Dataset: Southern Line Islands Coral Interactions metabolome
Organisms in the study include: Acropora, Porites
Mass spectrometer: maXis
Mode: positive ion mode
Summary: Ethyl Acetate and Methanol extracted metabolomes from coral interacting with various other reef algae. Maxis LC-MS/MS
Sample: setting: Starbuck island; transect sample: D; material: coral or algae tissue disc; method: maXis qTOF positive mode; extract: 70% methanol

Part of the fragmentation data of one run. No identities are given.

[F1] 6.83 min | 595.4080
184.0719:100 593.3575:60 370.2118:45 535.2770:37 377.2609:36 369.1917:33 281.0950:30 249.1813:29 468.8824:28 493.3274:28

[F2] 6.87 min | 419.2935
221.0548:100 146.9790:95 107.9644:92 107.0858:89 293.1333:87 321.1416:84 187.1027:79 287.0625:76 225.1117:75 251.0749:75

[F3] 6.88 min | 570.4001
483.3078:100 467.3078:63 484.3081:51 104.1069:46 184.0742:33 369.1972:31 301.1450:29 270.3148:24 291.2254:24 468.3154:24

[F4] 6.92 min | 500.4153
236.1504:100 482.3773:36 483.3842:27 337.1718:24 184.1199:14 185.1080:13 248.1128:13 384.2473:12 371.1196:12 247.2357:11

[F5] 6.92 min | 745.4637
399.2137:100 369.1984:36 400.2163:17 401.2253:17 745.4532:13 397.2068:12 336.3317:11 385.1700:11 743.4578:11 437.0361:11

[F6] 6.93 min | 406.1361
238.9751:100 236.9768:73 237.9834:45 239.9804:28 256.1321:19 304.0269:16 278.1724:13 183.1024:11 210.0952:11 158.0583:10

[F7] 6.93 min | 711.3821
369.2041:100 365.1340:32 367.1879:27 370.2046:20 366.1413:9 270.3172:8 387.2181:8 366.1957:6 399.2157:6 109.1028:5

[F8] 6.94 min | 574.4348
236.1486:100 556.3995:45 485.3180:14 247.2093:13 237.1486:11 249.1105:10 105.0843:10 137.0586:9 557.4014:9 265.0781:9

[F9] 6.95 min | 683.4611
369.2016:100 339.1902:52 365.1377:24 371.2195:21 337.1768:17 367.1786:17 335.2167:12 338.1805:12 370.2064:12 324.0890:11

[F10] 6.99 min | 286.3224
131.0003:100 284.3239:52 262.9309:37 52.9763:36 111.0552:36 229.0195:34 279.2256:34 196.0916:33 98.9773:32 124.1230:32

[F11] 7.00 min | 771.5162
270.3179:100 397.1898:81 367.2111:79 399.3630:72 455.1703:65 184.0766:64 371.1692:64 324.1895:62 369.2200:62 400.8241:62

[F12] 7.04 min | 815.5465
781.3271:100 509.4376:98 654.4297:96 407.2973:85 596.3878:85 443.2407:82 508.6742:82 421.2161:80 226.9488:78 597.5306:76

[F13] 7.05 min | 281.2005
149.0215:100 117.0660:28 168.0303:22 97.0982:22 109.1089:20 182.1088:20 159.9201:19 163.0081:18 195.1117:18 135.0782:17

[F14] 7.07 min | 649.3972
301.1446:100 302.1476:56 371.2120:48 339.1914:38 365.1962:31 376.2481:26 336.2513:23 88.8733:22 261.2232:22 226.9489:22

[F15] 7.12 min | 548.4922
236.1472:100 270.3130:65 532.3966:63 291.2349:26 465.2388:24 133.0863:19 445.3195:17 533.4617:15 534.4069:15 121.0644:14

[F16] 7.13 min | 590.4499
133.0884:100 247.2040:92 165.0895:70 223.1094:54 233.1252:53 574.4630:52 291.2278:51 173.1296:49 279.2058:49 319.1920:48

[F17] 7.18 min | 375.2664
161.1331:100 119.0838:60 244.1595:57 158.0630:52 249.1107:52 267.1378:51 281.1513:51 175.0677:47 198.0979:46 182.9954:45

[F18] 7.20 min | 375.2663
187.1482:100 134.1174:77 161.1429:77 293.8119:77 146.1065:69 163.1349:66 326.1954:66 317.2208:64 91.0539:62 189.1306:62

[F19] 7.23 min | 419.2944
252.9902:100 293.1351:71 250.9937:69 377.1737:49 251.9974:39 169.0965:38 390.1212:35 222.1261:28 171.0276:27 253.9899:27

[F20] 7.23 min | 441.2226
229.1217:100 165.0421:96 130.0777:92 353.1407:92 365.1577:92 323.2188:87 172.0808:85 287.2390:85 121.0685:83 347.1409:83

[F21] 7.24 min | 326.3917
186.2200:100 119.0877:88 110.1049:68 169.0939:60 163.1503:59 163.1121:58 223.1090:56 105.0659:55 211.1096:54 121.1079:53

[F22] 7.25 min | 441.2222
224.1722:100 132.9907:90 174.1237:87 425.2419:81 105.0743:78 371.1714:75 220.0668:73 177.0221:72 376.2695:72 140.1401:69

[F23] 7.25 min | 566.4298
564.3768:100 293.1785:72 236.1472:70 144.1145:58 208.1075:56 294.1754:56 549.3903:54 419.7149:49 284.3300:48 210.1338:46

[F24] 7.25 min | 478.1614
310.9917:100 308.9991:59 310.0039:41 293.2126:36 476.2925:35 233.0525:35 476.1355:35 157.1013:34 363.1661:33 122.1047:31

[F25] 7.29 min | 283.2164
105.0674:100 211.1443:80 107.0966:79 131.0840:76 171.0825:76 142.0733:69 165.0705:60 197.1285:58 185.0908:54 156.0908:52

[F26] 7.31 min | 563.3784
293.1708:100 294.1811:31 561.3933:22 295.1530:21 291.2227:20 290.2070:17 561.3534:16 226.9428:16 258.8416:15 111.0740:14

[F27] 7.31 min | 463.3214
341.1714:100 157.1035:44 165.0908:43 173.0064:43 294.3116:42 177.1224:39 461.2337:39 461.8057:39 240.1639:38 246.0945:38

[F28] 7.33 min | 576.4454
236.1499:100 488.3409:54 559.4182:51 261.3009:45 558.4125:43 472.2545:41 263.1266:40 338.1195:40 252.0949:37 265.1418:37

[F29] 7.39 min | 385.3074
99.0525:100 273.8536:62 145.0596:58 297.1823:56 176.1006:52 128.1216:49 271.1365:49 291.1911:49 324.1714:49 119.0839:48

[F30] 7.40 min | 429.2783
105.0782:100 346.9001:100 217.1237:88 270.1411:82 144.0832:79 95.0856:77 127.0740:77 287.1398:77 401.2703:77 387.2647:74

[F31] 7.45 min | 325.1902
119.0846:100 163.1022:38 216.9450:27 175.1441:26 210.0989:25 147.0924:24 111.0091:24 123.0798:23 229.1521:23 220.9680:22

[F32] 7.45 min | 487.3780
429.2525:100 217.0916:79 326.8973:78 369.1971:73 374.1239:73 420.4242:73 309.1992:71 204.9594:68 418.2193:68 317.0229:67

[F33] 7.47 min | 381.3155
179.1402:100 123.0806:55 194.1172:44 303.2646:40 351.8735:37 127.0894:36 153.1305:35 187.1239:35 179.1756:34 136.0860:32

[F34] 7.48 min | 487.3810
176.9851:100 251.0899:69 392.8281:66 123.1224:64 361.2163:64 404.4895:64 187.1484:62 183.1188:61 367.1859:61 266.9767:59

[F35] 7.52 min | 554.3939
552.4262:100 290.2112:38 286.3094:26 534.4152:25 424.4986:21 492.6642:21 341.3398:18 262.1440:18 489.6647:17 163.1097:17

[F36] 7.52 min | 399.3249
229.1490:100 122.9505:97 352.9241:88 127.1099:87 125.0583:83 229.1249:82 230.9300:80 307.2264:80 229.1008:78 232.0869:78

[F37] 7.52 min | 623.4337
621.4164:100 537.3358:64 104.1072:61 606.4574:60 605.3938:53 302.0919:51 411.8530:51 135.0712:46 350.1738:46 556.7784:46

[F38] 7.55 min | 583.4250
251.1159:100 353.2357:69 365.1736:69 186.1130:68 425.2477:66 547.3976:66 461.2845:64 581.3894:64 233.1707:63 289.1504:63

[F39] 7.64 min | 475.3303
473.3402:100 475.3352:91 473.2857:43 317.1754:42 346.2631:40 432.7112:39 466.2993:38 289.1605:37 193.1263:35 321.2257:35

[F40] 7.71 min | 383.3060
341.1798:100 212.1257:92 148.1065:78 248.0387:73 139.1138:54 176.1094:47 111.0447:47 123.1188:47 158.0953:47 357.1734:45

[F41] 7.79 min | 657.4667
323.1848:100 267.1202:83 324.1948:47 268.1256:31 433.1864:28 374.2998:27 415.1677:27 472.2381:25 416.1720:23 348.1918:20

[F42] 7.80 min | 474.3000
202.1213:100 459.2997:93 414.2520:88 227.1353:53 165.0836:52 185.1209:51 354.2462:51 370.4036:51 109.0946:50 236.1464:50

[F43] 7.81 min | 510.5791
492.5386:100 286.3082:89 508.3105:82 282.3195:76 508.5379:69 263.0348:64 339.1818:61 474.8361:59 508.2581:59 468.3355:58

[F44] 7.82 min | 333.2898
224.1277:100 110.0988:11 152.1121:10 294.1983:10 187.0973:10 323.0370:10 165.0910:9 236.1253:9 288.2036:9 109.1111:9

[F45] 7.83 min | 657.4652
267.1217:100 323.1849:96 415.1745:44 374.3017:44 655.3900:38 434.1990:35 349.1730:34 527.3018:30 433.1824:29 506.2357:27

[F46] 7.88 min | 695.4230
367.1964:100 464.3023:69 149.0928:65 611.2946:64 613.9055:64 297.2404:63 629.3183:60 485.8620:59 263.2406:58 325.2616:56

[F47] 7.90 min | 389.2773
387.2305:100 215.1195:54 149.0271:52 164.0746:50 217.1121:50 379.2112:49 222.8804:48 359.8566:45 149.1295:43 165.1599:43

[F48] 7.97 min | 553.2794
158.9700:100 551.3529:85 373.2464:65 114.0748:61 299.1928:60 407.2101:58 275.1100:56 288.7643:56 193.0818:55 397.2574:52

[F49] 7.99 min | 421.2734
153.0535:100 419.2746:63 125.0569:49 361.2323:43 171.0665:41 119.0839:40 249.1097:39 419.2119:38 363.2539:37 149.1367:33

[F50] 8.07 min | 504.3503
444.3098:100 392.1976:78 447.2757:49 179.0653:47 151.0730:43 188.1032:41 501.3472:41 179.0350:39 181.1209:38 390.2005:37

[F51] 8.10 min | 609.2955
385.3794:100 247.1637:93 221.1248:90 607.4070:88 493.2831:81 277.1939:80 403.2665:80 255.8086:78 327.2068:78 576.3535:78

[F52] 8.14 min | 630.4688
186.1215:100 233.1700:82 348.1905:77 117.0886:70 628.2634:67 227.1282:59 628.4387:57 157.1006:55 196.1496:53 627.2838:52

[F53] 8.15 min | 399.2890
153.0534:100 320.1873:33 154.0541:29 123.0782:22 155.0591:22 152.9350:21 137.0963:20 191.1035:20 110.1130:20 126.1420:20

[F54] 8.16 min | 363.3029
179.1411:100 123.0795:67 319.1951:23 307.2216:21 180.1442:19 123.1160:19 109.0582:17 230.0566:17 95.0847:16 124.1184:13

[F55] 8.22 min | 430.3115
369.2104:100 318.1748:98 215.1865:96 182.0434:94 257.0659:90 315.1613:88 147.1140:86 151.0264:86 187.0480:86 255.1595:84

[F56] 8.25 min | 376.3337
212.9501:100 272.0583:96 292.2654:89 303.1676:89 95.0236:86 164.9170:84 219.1433:84 228.0927:84 166.0461:82 299.1138:82

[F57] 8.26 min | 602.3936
335.2176:100 291.1708:63 336.2189:59 292.1498:47 155.1128:46 181.0485:45 202.1297:43 279.0925:43 455.8286:43 123.1161:42

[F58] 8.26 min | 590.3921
277.1754:100 351.1801:67 223.0913:63 283.1103:63 530.3484:57 588.3490:41 292.1498:40 249.1106:37 234.1453:36 312.1476:36

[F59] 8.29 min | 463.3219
461.3458:100 410.3079:80 284.1732:79 133.1077:74 197.1579:71 339.2253:69 373.2161:69 193.0849:65 460.3574:65 349.2013:64

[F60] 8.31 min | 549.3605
378.2181:100 377.1922:90 193.0820:76 276.1543:71 333.2215:69 191.1123:67 223.0914:63 292.1634:62 473.8553:62 274.8923:60
